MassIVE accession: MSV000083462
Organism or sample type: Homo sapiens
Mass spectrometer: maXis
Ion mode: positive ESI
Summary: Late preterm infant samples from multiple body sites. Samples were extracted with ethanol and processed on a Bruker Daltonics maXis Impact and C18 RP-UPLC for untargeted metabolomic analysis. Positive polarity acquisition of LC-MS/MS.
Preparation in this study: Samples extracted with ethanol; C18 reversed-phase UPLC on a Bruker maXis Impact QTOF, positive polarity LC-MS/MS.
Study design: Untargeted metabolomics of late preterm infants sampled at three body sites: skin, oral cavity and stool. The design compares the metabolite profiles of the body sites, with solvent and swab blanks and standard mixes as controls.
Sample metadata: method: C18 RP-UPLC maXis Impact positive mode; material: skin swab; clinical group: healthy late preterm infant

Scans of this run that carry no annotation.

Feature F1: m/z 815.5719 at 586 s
815.5698	999
563.3849	21
505.3462	17
447.3014	15
621.4232	15
679.4734	14
117.0929	13
737.5114	11
389.2527	10
337.1042	10
448.3027	10
175.1368	8
215.1481	7
186.1268	7
564.3893	6
190.9079	6

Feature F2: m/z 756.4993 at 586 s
756.5034	999
734.0198	35
533.3292	29

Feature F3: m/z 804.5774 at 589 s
505.3404	999
563.3808	968
389.2549	965
447.2972	941
117.0921	809
621.4260	770
175.1357	633
737.5093	573
679.4707	565
115.0760	551
233.1790	514
795.5543	449
186.1259	428
157.1223	365
157.1066	358
331.2141	353
561.3665	306
313.2030	305
622.4277	290
448.3033	285
445.2847	266
503.3254	252

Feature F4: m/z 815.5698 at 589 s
815.5696	999
563.3841	22
447.2968	17
117.0912	16
389.2568	15
505.3463	15
186.1269	15
157.1042	11
621.4247	10
215.1471	9
795.5505	9
737.5115	9
337.1073	7
679.4718	7
157.1270	6
506.3474	6
622.4345	5
331.2046	5
561.3639	5
175.1346	5
813.5941	5

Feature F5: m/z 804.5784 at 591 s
447.2966	999
621.4257	859
389.2539	834
679.4700	828
117.0918	772
505.3397	765
175.1351	696
563.3824	649
737.5127	587
115.0769	430
795.5471	409
680.4691	379
186.1283	372
157.1060	360
801.0438	355
619.4080	353
157.1232	352
233.1773	334
331.2098	311
564.3832	301
738.5118	297
801.5461	285

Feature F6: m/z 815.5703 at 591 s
815.5684	999
621.4286	21
447.2981	17
389.2549	15
679.4708	15
563.3834	14
505.3399	12
157.1051	11
795.5491	11
233.1776	10
813.5628	10
622.4323	10
337.1041	9
117.0908	9
737.5079	9
215.1489	9
186.1208	7
331.2064	7
175.1346	7
634.5826	6
313.2014	6
302.2110	6

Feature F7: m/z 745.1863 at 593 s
745.1877	999
467.3078	56
505.3478	55
117.0925	54
389.2588	53
438.2916	48

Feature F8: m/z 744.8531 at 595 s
744.8497	999
438.2907	79
505.3403	62
737.5073	62
409.2767	60
467.3156	59
262.2565	55
563.3744	55

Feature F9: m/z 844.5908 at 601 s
844.5892	999
175.1349	26
117.0906	26
563.3795	20
679.4711	20
389.2563	20
505.3401	18
621.4253	18
447.2987	16
233.1799	11
737.5000	11
738.5121	10
186.1221	10
795.5379	10
99.0818	9
337.1133	9
843.0781	9
564.3843	9
796.5588	8
331.2046	8
157.1033	8
157.1256	8

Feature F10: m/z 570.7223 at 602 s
570.7228	999
568.4963	87
550.4861	55
174.0734	46
138.0957	31
249.0620	30
204.0905	28
203.0980	27
481.2276	26
365.1501	24
389.2498	23
505.3308	21
448.3056	21
99.0788	20
175.0689	20

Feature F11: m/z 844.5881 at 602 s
844.5905	999
563.3795	25
447.2973	23
186.1256	22
505.3404	22
679.4686	18
621.4265	18
99.0797	18
389.2462	17
233.1732	16
175.1354	16
737.5126	15
796.5489	12
795.5562	12
176.1369	11
390.2570	10
215.1487	9

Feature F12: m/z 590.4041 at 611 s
590.4043	999
175.0709	30
174.0730	27
203.0944	27
204.0955	21
232.1101	19
307.1111	18

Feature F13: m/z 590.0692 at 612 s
590.0707	999
233.1122	24
203.0938	21
261.1377	21
389.2550	17
232.1160	16
117.0934	15
155.0788	15
481.2351	15
447.2953	13
496.8409	13
174.0729	13
539.2764	12
505.3485	12
249.0650	12
313.2016	12
587.5594	12

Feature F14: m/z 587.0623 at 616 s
174.0748	999
447.2995	664
203.0970	568
204.0946	549
249.0680	472
558.0227	456
389.2488	434
186.1298	367
233.1124	361
232.1138	358
438.2871	348
261.1347	345
175.1344	329
290.1584	322
117.0915	319
545.3640	281
409.7752	278
467.3113	268
563.3762	262
251.0583	246

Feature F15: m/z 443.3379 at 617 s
443.3384	999
441.3399	60
399.2449	51

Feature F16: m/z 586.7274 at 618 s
203.0940	999
447.2991	818
117.0910	734
558.0198	697
467.8162	679
174.0733	637
409.7694	558
438.2844	516
439.2982	511
204.0928	488
481.2383	437
563.3890	437
496.8330	432
233.1104	428
115.0762	423
389.2581	409
155.0813	390

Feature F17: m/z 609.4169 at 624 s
609.4154	999
447.2924	29
174.0730	28
389.2547	21
203.0950	20
261.1370	14
380.2473	12
438.2965	12
247.0498	11
409.2715	11
232.1141	11
496.3323	10
204.0917	10
467.3118	10
175.1332	9
249.0538	9
117.0911	9
134.0436	9
445.2801	9

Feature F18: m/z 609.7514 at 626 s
609.7510	999
447.2944	20
563.3900	20
505.3372	19
203.0949	17
155.0805	15
174.0742	13
307.1123	13
232.1124	11
117.0923	11
249.0612	11
262.1386	11
389.2561	11
481.2365	9
261.1427	9
506.3420	9
380.2453	9
467.3070	9
186.1269	8
250.0674	8
429.2810	8
247.0518	8

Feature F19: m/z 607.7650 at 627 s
203.0959	999
447.2943	807
117.0901	726
563.3806	677
232.1138	602
389.2514	593
174.0725	568
249.0671	561
155.0787	552
380.2520	534
496.3365	512
175.0699	462
505.3376	462
467.8123	419
261.1357	413
255.1619	360
438.7857	350
409.2697	341
365.1560	329
204.0928	316
539.2748	301
605.4342	279

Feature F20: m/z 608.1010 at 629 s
203.0939	999
447.2940	940
174.0751	826
380.2518	715
232.1145	667
505.3374	638
389.2587	627
261.1322	575
249.0656	531
175.0737	523
438.2928	420
563.3821	420
117.0924	413
371.2502	402
186.1255	398
597.3250	383
307.1036	376
429.2828	372
564.3906	339
155.0809	335
525.3558	328
305.0933	317

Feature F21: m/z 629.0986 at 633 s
629.0984	999
505.3387	48
621.4285	45
317.1784	43
203.0892	40
389.2500	36
467.3231	36
563.3785	35
496.3365	33
438.2876	30

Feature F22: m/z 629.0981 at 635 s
629.0984	999
447.2921	25
621.4211	24
389.2551	22
438.7903	21
174.0743	21
99.0795	18
438.2848	18
505.3318	17
503.3204	16
157.1060	16
351.2249	14
233.1132	13
155.0838	13

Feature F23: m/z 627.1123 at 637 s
624.0381	999
203.0937	127
623.0340	117
625.0407	116
447.2963	112
174.0746	111
438.2916	104
621.4291	98
542.0156	97
389.2578	93
563.3796	83
409.2638	82
624.3950	76
117.0888	72
467.3106	69
232.1146	65
560.0319	64
505.3379	58
233.1149	57
408.2598	55
155.0787	50
351.2238	50

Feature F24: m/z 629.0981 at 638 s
629.0988	999
563.3795	31
447.2927	29
389.2527	27
409.2703	26
203.0954	25
505.3438	21
621.4256	21
232.1179	18
438.2955	16
371.2408	15
247.0466	14
467.8162	14
467.3084	14
496.8344	13
342.2181	13
117.0950	12
233.1145	12
286.8863	12
317.1736	12
496.3302	12
174.0698	11

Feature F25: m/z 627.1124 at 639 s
624.0383	999
447.2934	208
174.0728	192
117.0919	178
496.3385	168
563.3777	158
625.0439	157
389.2548	157
203.0939	152
623.0389	149
438.2901	147
542.0153	139
261.1371	138
467.3099	122
155.0792	116
624.3794	116
409.2755	106
505.3405	102
313.1981	95
233.1143	89
215.1441	88
232.1138	88

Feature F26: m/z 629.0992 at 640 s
629.0984	999
621.4209	27
563.3785	26
409.2672	24
117.0914	24
505.3390	23
389.2524	21
467.3124	20
447.2966	20
438.2920	18
380.2509	17
249.0659	14
331.2104	14
313.2042	14
203.0977	13
232.1162	13
371.2441	12
351.2222	12
409.7677	11
622.4206	10
448.2976	10
467.8107	10

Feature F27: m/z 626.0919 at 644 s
623.0352	999
624.0362	224
622.0327	102
541.0123	73

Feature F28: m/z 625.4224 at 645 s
622.0333	999
623.0361	236
540.0107	107
477.9935	48
558.0185	40

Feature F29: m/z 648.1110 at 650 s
648.1093	999
337.1060	117
447.2975	33
467.3099	28
389.2515	27
438.2931	27
505.3338	26
338.1154	24
117.0930	24
621.4230	23
409.2720	20
331.2138	19
467.8159	19
233.1128	19
429.2832	17
561.3705	16
496.3418	15
232.1140	15
563.3855	14
380.2458	14
380.7498	14
409.7691	14

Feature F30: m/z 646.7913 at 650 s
337.1076	999
389.2514	458
409.2694	403
467.3158	398
621.4221	397
447.2857	381
232.1119	347
409.7666	312
117.0931	308
438.2970	307
496.3372	299
313.2012	275
380.2504	262
438.7920	250
505.3395	249
622.4234	235
331.2104	226
204.0940	215
203.0954	212
563.3790	206
525.8542	183
371.2423	181

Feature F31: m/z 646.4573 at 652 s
389.2554	999
505.3375	911
447.2961	862
621.4236	663
337.1084	657
380.2502	625
117.0910	621
409.2671	511
438.2929	500
563.3892	476
175.1347	462
467.3114	460
525.3516	458
467.8191	418
496.8411	340
203.0930	326
186.1231	324
351.2205	307
554.8788	295
313.2034	290
503.3232	280
331.2094	271

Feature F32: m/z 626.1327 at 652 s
623.0353	999
624.0373	205
622.0305	122
541.0094	95
559.0283	45
117.0918	42

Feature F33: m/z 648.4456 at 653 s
648.4456	999
337.1075	51
505.3363	37
447.2961	29
438.2935	25
563.3842	25
389.2516	24
380.2510	24
467.3134	23
117.0912	21
621.4231	20
622.4235	20
496.3317	18
409.2658	15
525.3539	14
338.1145	13
313.2029	13
409.7679	13
371.2415	12
438.7932	12
351.2251	11
445.2822	11

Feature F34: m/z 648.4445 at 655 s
648.4441	999
337.1059	66
447.2958	38
505.3409	33
438.2918	31
409.2675	29
621.4225	27
467.3159	25
496.3344	22
389.2529	21
380.2406	20
525.3571	17
117.0911	17
563.3837	16
157.1049	16
313.2009	14
496.8450	14
583.3913	14
174.0726	14
564.3823	12
506.3390	12
525.8566	12

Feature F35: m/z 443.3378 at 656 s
443.3372	999
179.0692	49

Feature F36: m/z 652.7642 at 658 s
337.1086	999
649.1121	883
649.4536	489
649.7851	310
648.7784	240
338.1113	150
648.4594	95
621.4268	87
650.1221	81
174.0725	70
365.1455	61
249.0619	56
563.3866	55
233.1768	52
423.1892	49
261.1367	46
203.0900	45

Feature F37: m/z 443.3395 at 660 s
443.3374	999
315.1010	60
389.1768	54
399.2404	49

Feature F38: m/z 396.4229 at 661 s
396.4223	999
102.0938	25

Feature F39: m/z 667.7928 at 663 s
667.7944	999
621.4145	70
563.3881	59
380.2474	54
447.2991	50
438.2894	42
467.8105	40
409.2690	34
496.8415	33
438.7938	29
157.1008	27
204.0951	27
389.2404	27
467.3159	25
505.3312	25
365.1574	24
117.0923	23
664.4293	23

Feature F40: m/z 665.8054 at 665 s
447.2976	999
389.2503	900
351.2258	893
438.2889	844
563.3760	829
496.3327	814
203.0919	783
467.3104	719
342.2217	700
157.1088	609
117.0935	605
467.8169	605
622.4280	571
621.4243	564
663.4772	564
115.0780	522
175.1323	522
409.2715	522
505.3292	484
380.2536	477
331.2100	473
206.1449	447

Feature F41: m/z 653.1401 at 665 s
337.1063	999
338.1094	191
117.0917	175
175.1320	159
137.1069	147
447.2981	96
621.4233	96
505.3397	86
389.2597	83
157.1219	66
87.0437	65
649.7731	60
108.0833	47
563.3765	46
506.3390	41

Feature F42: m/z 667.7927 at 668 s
667.7928	999
447.2985	42
505.3387	41
389.2535	40
409.2694	37
438.2907	35
563.3820	34
621.4214	30
467.3100	28
554.3779	26
380.2504	25
351.2310	22
525.8580	20
175.1352	18
371.2456	17
117.0924	17
622.4315	15
506.3382	14
467.8151	14
438.7905	14
496.3324	13
215.1441	12

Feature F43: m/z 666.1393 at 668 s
505.3403	999
621.4260	855
447.2932	784
389.2505	731
409.2688	727
438.2900	653
467.3120	561
563.3751	559
380.2496	526
117.0921	523
525.3521	466
496.3341	456
496.8358	412
409.7759	408
313.2016	401
232.1190	332
371.2396	322
467.8158	297
157.1222	290
663.4701	260
342.2176	258
380.7499	258

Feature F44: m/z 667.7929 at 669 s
667.7922	999
447.2935	52
621.4257	49
409.2684	40
438.2888	40
389.2531	39
505.3390	37
380.2499	34
563.3750	31
554.3734	25
467.3123	23
174.0733	22
525.3536	21
496.3345	21
438.7946	20
467.8119	20
175.1315	19
496.8346	18
622.4232	16
186.1236	15
117.0920	14
351.2241	14

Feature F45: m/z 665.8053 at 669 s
447.2951	999
505.3405	906
467.3131	780
389.2527	673
409.2692	664
563.3779	632
438.2866	629
380.2501	534
621.4177	532
496.3360	530
117.0912	523
438.7876	413
409.7715	372
351.2308	352
496.8347	344
371.2430	339
525.3559	334
410.2745	327
313.2003	314
157.1029	283
175.1329	281
331.2101	258

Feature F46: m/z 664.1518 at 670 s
389.2550	999
438.2885	980
447.2969	962
467.3111	826
380.2464	765
409.2688	738
621.4226	725
563.3779	676
505.3373	595
438.7943	561
496.3338	540
467.8102	536
525.3527	535
409.7729	516
496.8358	472
380.7502	457
371.2413	432
351.2265	403
175.1334	371
506.3461	340
117.0909	320
564.3875	295

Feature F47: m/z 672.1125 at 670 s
668.4608	999
668.7950	801
669.1301	295
668.1290	185
174.0767	108
669.4246	95
667.7863	86
672.1185	85
669.4709	83
286.8852	66
247.0482	62
621.4244	59
209.0378	56
563.3790	56
505.3459	52
423.1839	49
203.0942	49
249.0689	46
539.2733	45
389.2556	43
232.1156	41
622.4141	41

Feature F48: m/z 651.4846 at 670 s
337.1054	999
108.0865	521
648.4445	366
175.1341	322
117.0918	239
166.1290	201
87.0437	199
648.7793	197
505.3379	194
447.2943	190
648.1141	166
137.1075	148
389.2570	145
338.1096	136
649.1152	136
157.1209	130
115.0742	104
621.4233	97
649.4496	88
233.1759	83
99.0814	82
563.3702	79

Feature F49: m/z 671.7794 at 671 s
668.1281	999
668.4610	896
668.7960	443
667.7890	159
669.1276	81
669.4478	52

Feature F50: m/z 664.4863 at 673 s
389.2535	999
447.2932	866
621.4246	799
563.3793	778
438.2899	728
380.2470	665
505.3377	613
467.3100	596
409.2686	585
496.3355	575
117.0918	500
409.7717	463
438.7892	434
467.8123	406
496.8335	389
175.1344	380
351.2269	380
313.2021	339
525.3547	332
371.2469	303
322.2074	284
506.3441	280

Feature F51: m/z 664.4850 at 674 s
438.2902	999
380.2495	958
447.2962	939
409.2692	890
467.3098	880
505.3388	863
621.4187	772
389.2523	680
563.3822	644
525.3500	624
496.3330	590
117.0919	552
438.7913	502
496.8340	470
467.8175	436
203.0931	435
313.1986	420
175.1349	418
409.7694	414
351.2282	404
186.1259	402
554.3732	391

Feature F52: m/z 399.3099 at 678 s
399.3094	999
352.6822	106
353.1863	66
397.2939	61
248.0709	58
133.9764	56
264.1004	52
147.1192	48

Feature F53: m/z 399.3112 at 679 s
399.3087	999
352.6800	120
147.1142	70

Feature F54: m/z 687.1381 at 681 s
687.1395	999
438.2930	72
447.2970	60
389.2511	58
467.3103	56
679.4645	49
621.4199	47
505.3363	42
409.7720	38
496.3345	37
117.0909	36
525.3536	34
409.2658	34
467.8113	32
438.7940	30
380.2472	30
554.3784	28
380.7502	27
496.8372	27
371.2437	27
337.1069	24
670.4537	23

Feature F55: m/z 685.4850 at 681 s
389.2545	999
438.2910	850
409.2746	719
679.4639	635
505.3394	606
467.3109	580
496.3267	571
621.4215	540
438.7928	535
186.1248	511
563.3646	497
380.2471	492
409.7675	450
467.8116	438
447.3004	414
680.4698	400
525.3544	362
351.2252	350
175.1358	346
117.0900	315
622.4238	310
554.8838	294

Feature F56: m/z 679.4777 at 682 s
365.1395	999
337.1080	355
366.1389	310
676.7932	200
505.3414	194
677.1185	175
389.2527	170
380.2475	153
409.2675	146
677.4358	138
438.2878	137
447.2933	125
621.4270	125
117.0915	120
409.7691	112
467.3127	109
467.8136	100
496.3312	98
175.1307	98
338.1062	87
677.7967	86
157.1051	82

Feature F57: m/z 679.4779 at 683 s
365.1375	999
337.1079	399
366.1414	289
438.2881	245
447.2952	219
380.2474	218
409.2683	202
389.2544	198
496.3265	194
677.4171	183
563.3876	168
677.4471	167
467.3120	155
175.1355	151
313.1986	143
338.1155	143
505.3390	136
621.4237	136
676.7891	133
467.8124	129
554.3790	124
157.1232	121

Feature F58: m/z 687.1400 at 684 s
687.1410	999
679.4606	59
438.2910	53
467.3119	49
505.3380	47
447.2930	44
525.3543	43
389.2545	38
496.3340	36
438.7938	35
117.0907	33
621.4160	30
563.3758	30
409.2685	29
467.8148	28
554.3693	26
496.8335	26
380.2509	26
409.7688	26
351.2264	21
612.4115	21
506.3357	21

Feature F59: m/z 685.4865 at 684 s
447.2956	999
438.2892	865
563.3764	798
389.2581	783
467.3125	693
380.2471	674
496.3341	663
438.7890	607
505.3399	602
621.4227	594
409.2690	554
679.4609	430
525.3514	427
313.2053	423
496.8364	335
175.1340	328
117.0931	320
467.8130	306
680.4686	302
448.3030	276
99.0799	267
331.2104	261

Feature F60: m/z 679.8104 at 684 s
365.1386	999
337.1067	542
409.2663	310
389.2563	300
467.3119	286
380.2498	283
438.2914	243
366.1436	239
677.4236	233
447.2937	223
496.3309	206
563.3757	198
467.8118	195
438.7948	173
338.1093	171
554.3826	164
621.4239	156
233.1761	153
157.1044	150
175.1336	150
505.3371	143
351.2284	140

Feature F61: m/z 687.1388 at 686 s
687.1382	999
467.3103	47
447.2954	47
679.4621	42
409.2672	41
621.4200	40
563.3814	40
380.2461	39
505.3377	35
438.2898	34
389.2510	34
409.7719	31
467.8124	26
496.8361	26
313.1978	24
525.3486	23
496.3344	21
351.2282	21
186.1248	19
342.2229	18
117.0910	17
438.7903	17

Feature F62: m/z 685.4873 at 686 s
409.2676	999
467.3108	959
679.4590	898
505.3337	879
621.4165	843
389.2496	816
447.2966	805
438.2907	763
380.2461	705
496.3363	586
186.1244	496
622.4221	496
313.2011	483
438.7909	474
496.8355	466
525.3522	457
117.0911	456
467.8170	440
563.3817	407
175.1329	406
409.7719	392
554.3701	353

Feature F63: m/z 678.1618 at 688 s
365.1377	999
438.2921	496
337.1071	431
467.3137	409
380.2499	397
447.2928	373
409.2701	364
496.3314	337
505.3403	308
389.2548	292
467.8152	270
366.1384	236
563.3788	235
117.0910	233
525.3578	216
525.8514	205
351.2254	204
621.4251	194
175.1349	184
186.1244	165
380.7514	139
583.3993	133
